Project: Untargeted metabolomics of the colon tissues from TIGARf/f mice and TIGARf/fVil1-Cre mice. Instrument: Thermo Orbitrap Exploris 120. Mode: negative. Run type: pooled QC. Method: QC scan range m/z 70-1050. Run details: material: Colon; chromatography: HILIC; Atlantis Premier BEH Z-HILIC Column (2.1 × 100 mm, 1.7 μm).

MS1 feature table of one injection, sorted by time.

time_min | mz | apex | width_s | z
0.05 | 120.032 | 2.1e5 | 3 | -
0.15 | 569.981 | 2.5e4 | 16 | -
0.16 | 282.975 | 2.3e4 | 4 | -
0.17 | 178.984 | 2.5e4 | 21 | -
0.17 | 289.902 | 2.5e4 | 16 | -
0.18 | 146.974 | 2.7e4 | 4 | -
0.20 | 146.958 | 3.1e4 | 10 | -
0.22 | 643.089 | 2.4e4 | 16 | -
0.23 | 135.051 | 3.5e4 | 8 | -
0.24 | 146.025 | 2.4e4 | 10 | -
0.26 | 88.041 | 1.9e5 | 3 | -
0.28 | 93.021 | 1.7e5 | 18 | -
0.32 | 410.987 | 2.4e4 | 19 | -
0.33 | 205.001 | 2.6e4 | 4 | -
0.34 | 655.421 | 5.6e4 | 2 | -
0.34 | 161.022 | 3.9e4 | 2 | -
0.34 | 114.921 | 3.8e4 | 5 | -
0.35 | 313.078 | 1.3e5 | 3 | -
0.35 | 74.991 | 8.2e4 | 3 | -
0.35 | 447.064 | 6.9e4 | 2 | -
0.35 | 443.247 | 5.3e4 | 2 | -
0.35 | 867.514 | 1.4e5 | 2 | -
0.35 | 817.502 | 1.2e5 | 2 | -
0.35 | 819.516 | 8.4e4 | 2 | -
0.35 | 543.297 | 8.4e4 | 2 | -
0.35 | 417.322 | 7.4e4 | 2 | -
0.35 | 437.290 | 6.5e4 | 2 | -
0.36 | 465.304 | 2.2e5 | 2 | -
0.37 | 337.311 | 1.5e5 | 2 | -
0.37 | 359.295 | 1.3e5 | 2 | -
0.37 | 241.057 | 1.1e5 | 1 | -
0.37 | 299.044 | 9.6e4 | 2 | -
0.37 | 371.065 | 6.5e4 | 3 | -
0.38 | 357.279 | 1.7e5 | 2 | -
0.38 | 333.280 | 1.7e5 | 2 | -
0.38 | 295.264 | 1.6e5 | 2 | -
0.38 | 242.176 | 1.5e5 | 6 | -
0.38 | 335.296 | 1.3e5 | 1 | -
0.38 | 298.047 | 1.3e5 | 3 | -
0.38 | 366.225 | 2.0e5 | 3 | -
0.38 | 311.259 | 1.8e5 | 3 | -
0.38 | 627.500 | 1.7e5 | 2 | -
0.38 | 197.155 | 1.2e5 | 8 | -
0.39 | 501.241 | 2.1e5 | 4 | -
0.39 | 341.305 | 2.1e5 | 3 | -
0.39 | 293.176 | 2.1e5 | 5 | -
0.39 | 74.025 | 2.0e5 | 9 | -
0.39 | 133.027 | 1.8e5 | 2 | -
0.39 | 823.560 | 1.6e5 | 4 | -
0.39 | 364.210 | 1.4e5 | 5 | -
0.39 | 869.609 | 2.1e5 | 4 | -
0.39 | 461.293 | 2.0e5 | 4 | -
0.39 | 339.290 | 2.0e5 | 4 | -
0.39 | 351.251 | 1.6e5 | 4 | -
0.39 | 843.549 | 1.5e5 | 2 | -
0.39 | 85.030 | 1.3e5 | 4 | -
0.40 | 788.543 | 1.9e5 | 2 | -
0.40 | 445.255 | 1.6e5 | 3 | -
0.41 | 397.244 | 2.1e5 | 3 | -
0.41 | 557.456 | 1.4e5 | 3 | -
0.41 | 223.038 | 1.2e5 | 3 | -
0.42 | 245.895 | 1.6e5 | 4 | -
0.42 | 313.275 | 2.1e5 | 4 | -
0.42 | 319.228 | 1.6e5 | 3 | -
0.42 | 225.186 | 1.2e5 | 2 | -
0.43 | 453.300 | 1.3e5 | 4 | -
0.44 | 199.170 | 1.4e5 | 3 | -
0.44 | 285.244 | 1.1e5 | 4 | -
0.44 | 241.145 | 5.7e4 | 6 | -
0.45 | 295.227 | 1.6e5 | 4 | -
0.45 | 121.029 | 1.2e5 | 2 | -
0.45 | 224.166 | 6.5e4 | 78 | -
0.45 | 222.952 | 4.5e4 | 59 | -
0.46 | 128.035 | 1.7e5 | 28 | -
0.46 | 161.914 | 7.0e4 | 15 | -
0.46 | 229.181 | 5.6e4 | 2 | -
0.46 | 114.949 | 4.2e4 | 4 | -
0.46 | 761.581 | 1.4e5 | 5 | 1
0.46 | 130.087 | 6.9e4 | 41 | -
0.46 | 279.196 | 6.3e4 | 4 | -
0.46 | 302.985 | 6.2e4 | 2 | -
0.46 | 400.998 | 5.2e4 | 12 | -
0.46 | 182.909 | 3.0e4 | 5 | -
0.47 | 375.290 | 1.6e5 | 4 | 1
0.47 | 187.010 | 3.3e4 | 4 | -
0.47 | 78.919 | 2.6e4 | 6 | -
0.47 | 474.978 | 2.4e4 | 4 | -
0.47 | 196.134 | 2.3e4 | 8 | -
0.48 | 241.073 | 6.1e4 | 2 | -
0.48 | 241.181 | 5.4e4 | 6 | -
0.48 | 138.020 | 3.0e4 | 14 | -
0.49 | 283.191 | 4.4e4 | 4 | -
0.49 | 113.036 | 3.3e4 | 14 | -
0.49 | 237.950 | 2.7e4 | 20 | -
0.50 | 337.039 | 1.6e5 | 3 | -
0.50 | 118.993 | 1.4e5 | 1 | -
0.50 | 406.021 | 8.0e4 | 2 | -
0.50 | 219.978 | 6.0e4 | 8 | -
0.50 | 433.332 | 3.4e4 | 1 | -
0.50 | 552.273 | 3.4e4 | 7 | -
